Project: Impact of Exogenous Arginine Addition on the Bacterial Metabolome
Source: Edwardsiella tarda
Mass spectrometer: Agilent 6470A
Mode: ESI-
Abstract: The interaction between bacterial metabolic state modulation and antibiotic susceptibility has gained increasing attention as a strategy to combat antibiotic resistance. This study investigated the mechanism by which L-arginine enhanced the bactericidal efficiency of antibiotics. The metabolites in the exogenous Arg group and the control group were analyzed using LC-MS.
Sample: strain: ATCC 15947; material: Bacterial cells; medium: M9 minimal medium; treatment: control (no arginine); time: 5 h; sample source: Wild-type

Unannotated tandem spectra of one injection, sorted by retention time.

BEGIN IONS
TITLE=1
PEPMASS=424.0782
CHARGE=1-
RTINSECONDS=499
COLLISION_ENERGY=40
227.2015 100
END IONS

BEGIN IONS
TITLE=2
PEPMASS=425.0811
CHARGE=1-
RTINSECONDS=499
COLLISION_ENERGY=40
227.2015 100
228.2047 48
END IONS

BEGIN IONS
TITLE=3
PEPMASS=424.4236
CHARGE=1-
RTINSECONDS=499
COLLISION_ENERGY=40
227.2015 100
END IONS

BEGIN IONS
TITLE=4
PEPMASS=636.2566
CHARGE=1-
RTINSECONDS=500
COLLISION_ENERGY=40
78.9578 100
152.9945 63
96.9684 51
227.2007 40
636.2635 27
381.2041 16
171.0061 16
408.2225 16
525.3506 15
237.8325 14
202.9974 14
466.2733 13
462.4190 13
72.9594 12
163.8247 12
243.2134 12
274.9326 11
87.8804 11
END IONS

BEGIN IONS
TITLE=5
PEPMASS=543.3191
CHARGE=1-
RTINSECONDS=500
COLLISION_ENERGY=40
227.2011 100
543.3249 17
152.9946 14
78.9578 12
END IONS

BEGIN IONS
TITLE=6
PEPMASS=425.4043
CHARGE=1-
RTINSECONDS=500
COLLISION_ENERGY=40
228.2046 100
227.2011 44
78.9576 4
END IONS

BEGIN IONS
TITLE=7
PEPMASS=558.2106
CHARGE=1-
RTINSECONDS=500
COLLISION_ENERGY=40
110.9744 100
227.2009 58
217.9435 33
78.9576 23
228.2030 16
152.9948 16
217.9806 13
424.2470 13
126.8771 7
140.0101 7
END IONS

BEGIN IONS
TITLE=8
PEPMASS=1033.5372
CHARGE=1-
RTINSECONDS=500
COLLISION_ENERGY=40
227.2011 100
586.2999 65
424.2469 25
78.9578 22
152.9947 15
218.8424 10
196.0376 10
218.8217 9
218.8631 6
1033.5365 5
721.6543 5
694.2301 4
END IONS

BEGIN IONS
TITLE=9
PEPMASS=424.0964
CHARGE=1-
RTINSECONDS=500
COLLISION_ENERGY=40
227.2014 100
END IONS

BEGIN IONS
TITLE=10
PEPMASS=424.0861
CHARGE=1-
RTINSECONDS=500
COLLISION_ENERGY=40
227.2013 100
END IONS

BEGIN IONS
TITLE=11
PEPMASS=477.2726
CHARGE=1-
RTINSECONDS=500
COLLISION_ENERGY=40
227.2010 100
477.2731 42
309.2793 23
78.9581 17
249.0642 5
228.2045 5
152.9951 4
END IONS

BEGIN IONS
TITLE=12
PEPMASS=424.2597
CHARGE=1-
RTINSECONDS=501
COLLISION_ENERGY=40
227.2015 100
228.2047 4
END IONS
